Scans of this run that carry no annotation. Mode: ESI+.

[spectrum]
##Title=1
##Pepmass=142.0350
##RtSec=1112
MZ,int %
56.9428,20
72.9376,50
84.9601,23
90.9480,31
100.0246,23
105.0035,21
113.9639,100
118.0350,12
128.0193,40
131.9743,72

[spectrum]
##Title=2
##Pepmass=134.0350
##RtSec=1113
MZ,int %
68.9826,8
84.9601,51
86.9931,24
102.9705,14
105.0035,100
106.0043,20
107.0011,9
119.0191,58
120.0199,13
123.0139,37

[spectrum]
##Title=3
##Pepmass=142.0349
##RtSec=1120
MZ,int %
56.9428,22
72.9376,57
84.9601,30
90.9480,39
100.0246,24
105.0035,23
113.9638,100
118.0350,13
128.0192,43
131.9742,79

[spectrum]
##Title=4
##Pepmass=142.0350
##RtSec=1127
MZ,int %
56.9428,24
72.9376,56
84.9601,30
90.9480,34
100.0246,28
105.0035,22
113.9638,100
118.0349,16
128.0193,48
131.9742,84

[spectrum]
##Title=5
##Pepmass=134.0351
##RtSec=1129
MZ,int %
68.9826,8
84.9601,42
86.9931,24
102.9705,13
105.0035,100
106.0042,21
107.0012,8
119.0191,52
120.0200,13
123.0139,38

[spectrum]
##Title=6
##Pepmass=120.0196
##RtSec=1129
MZ,int %
68.9827,11
84.9601,18
86.9932,30
88.9529,26
91.0546,64
105.0036,100
106.0043,31
106.9634,9
107.0011,14
120.0202,10

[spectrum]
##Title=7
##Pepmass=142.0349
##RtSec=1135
MZ,int %
56.9429,23
72.9376,50
84.9601,31
90.9480,34
100.0246,25
105.0035,22
113.9639,100
118.0351,15
128.0193,46
131.9742,68

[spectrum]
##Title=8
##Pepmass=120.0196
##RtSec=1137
MZ,int %
68.9828,12
84.9603,18
86.9932,23
87.9939,9
88.9530,33
91.0545,51
105.0036,100
106.0044,35
107.0014,14
120.0202,10

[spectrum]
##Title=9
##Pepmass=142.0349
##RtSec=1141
MZ,int %
56.9428,25
72.9376,54
84.9601,28
90.9480,34
100.0246,22
105.0035,20
113.9638,100
118.0350,15
128.0193,43
131.9742,73

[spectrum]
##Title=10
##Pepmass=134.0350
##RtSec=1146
MZ,int %
68.9826,10
84.9601,42
86.9930,24
102.9704,12
105.0035,100
106.0042,21
107.0010,10
119.0190,51
120.0197,13
123.0139,36

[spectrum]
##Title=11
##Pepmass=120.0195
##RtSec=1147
MZ,int %
68.9825,7
84.9602,14
86.9932,21
88.9530,31
91.0547,58
105.0035,100
106.0042,35
106.9633,8
107.0010,17
120.0201,11

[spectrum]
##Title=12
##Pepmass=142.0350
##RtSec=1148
MZ,int %
56.9429,24
72.9376,58
84.9601,30
90.9481,33
100.0247,28
105.0035,21
113.9639,100
118.0351,15
128.0194,50
131.9743,76

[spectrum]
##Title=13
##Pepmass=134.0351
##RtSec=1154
MZ,int %
68.9827,8
84.9601,48
86.9931,26
102.9706,14
105.0036,100
106.0043,19
107.0011,11
119.0191,54
120.0199,13
123.0140,39

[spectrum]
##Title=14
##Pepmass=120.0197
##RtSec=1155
MZ,int %
68.9826,11
84.9599,14
86.9930,28
88.9529,36
91.0545,51
105.0035,100
106.0043,36
106.9632,10
107.0009,13
120.0201,9

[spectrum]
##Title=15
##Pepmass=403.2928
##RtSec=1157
MZ,int %
67.0527,1
68.0341,1
127.0326,19
139.0322,2
172.9236,1
260.1975,1
394.1400,1
403.2929,100

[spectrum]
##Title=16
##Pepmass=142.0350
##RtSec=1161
MZ,int %
56.9429,19
72.9376,53
84.9601,30
90.9481,30
100.0247,27
105.0036,22
113.9639,100
118.0351,14
128.0194,52
131.9743,72

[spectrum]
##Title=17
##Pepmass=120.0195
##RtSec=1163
MZ,int %
65.9640,18
68.9826,10
84.9600,15
86.9930,25
88.9530,33
91.0546,60
105.0035,100
106.0043,35
107.0010,13
120.0201,10

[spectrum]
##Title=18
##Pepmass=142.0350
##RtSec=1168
MZ,int %
56.9428,20
72.9376,56
84.9601,24
90.9480,35
100.0246,28
105.0035,25
113.9638,100
118.0351,16
128.0193,54
131.9742,75

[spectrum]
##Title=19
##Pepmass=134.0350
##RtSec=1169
MZ,int %
84.9601,49
86.9931,25
102.9706,14
105.0035,100
106.0042,21
107.0011,11
119.0191,56
120.0198,12
123.0140,38
124.0147,9

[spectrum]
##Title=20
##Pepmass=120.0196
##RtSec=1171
MZ,int %
68.9827,8
84.9602,14
86.9930,26
87.9940,8
88.9530,33
91.0546,52
105.0036,100
106.0042,28
107.0010,17
120.0204,9

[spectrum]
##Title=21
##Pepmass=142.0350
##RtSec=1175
MZ,int %
56.9429,22
72.9376,56
84.9602,30
90.9481,35
100.0247,25
105.0036,26
113.9639,100
118.0350,16
128.0194,50
131.9743,80

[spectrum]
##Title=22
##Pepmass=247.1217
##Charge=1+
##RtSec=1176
MZ,int %
99.9898,6
215.0968,8
218.9835,7
219.1254,10
232.1459,9
233.1060,100
235.1397,11
236.1414,69
237.0996,15
237.1365,75

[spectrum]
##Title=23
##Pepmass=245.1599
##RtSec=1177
MZ,int %
57.0706,5
71.0858,4
105.0034,5
198.2209,4
217.1289,12
231.1443,6
235.1391,100
236.1413,15

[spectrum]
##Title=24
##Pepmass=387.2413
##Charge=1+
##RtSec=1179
MZ,int %
70.9885,4
133.0860,7
220.8047,4
224.8388,5
233.1065,50
235.8404,5
251.1165,100
314.8919,5
373.2245,11

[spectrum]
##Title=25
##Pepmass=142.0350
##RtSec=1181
MZ,int %
56.9429,23
72.9376,53
84.9601,20
90.9481,32
100.0247,23
105.0035,19
113.9639,100
118.0351,13
128.0194,41
131.9743,69

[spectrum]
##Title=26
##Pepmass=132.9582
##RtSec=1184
MZ,int %
68.9827,8
72.9375,4
86.9931,24
90.9480,5
91.0243,7
104.9635,4
105.0035,100
109.0348,4
119.0191,63
123.0139,38

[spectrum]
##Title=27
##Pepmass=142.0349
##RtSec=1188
MZ,int %
56.9429,20
72.9376,55
84.9601,28
90.9480,31
100.0246,24
105.0036,22
113.9639,100
118.0351,13
128.0193,47
131.9743,73

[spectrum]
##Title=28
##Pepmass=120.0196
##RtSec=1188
MZ,int %
84.9600,16
86.9930,26
87.9939,11
88.9528,24
91.0546,51
105.0035,100
106.0041,29
106.9634,8
107.0012,15
120.0201,7

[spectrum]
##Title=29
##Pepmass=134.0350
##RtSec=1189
MZ,int %
68.9827,8
84.9601,44
86.9931,24
102.9706,11
105.0035,100
106.0043,20
107.0011,10
119.0191,54
120.0199,13
123.0140,36

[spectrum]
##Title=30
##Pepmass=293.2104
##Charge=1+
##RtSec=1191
MZ,int %
57.0706,8
67.0546,5
79.0549,6
81.0704,7
91.0548,5
93.0700,8
95.0856,7
149.1327,13
275.2004,20
293.2096,100

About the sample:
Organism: Pavona decussata
Mass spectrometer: ThermoTM Q-ExactiveTM mass spectrometer
Preparation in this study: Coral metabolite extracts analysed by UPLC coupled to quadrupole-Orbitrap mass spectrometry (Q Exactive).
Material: coral
Study: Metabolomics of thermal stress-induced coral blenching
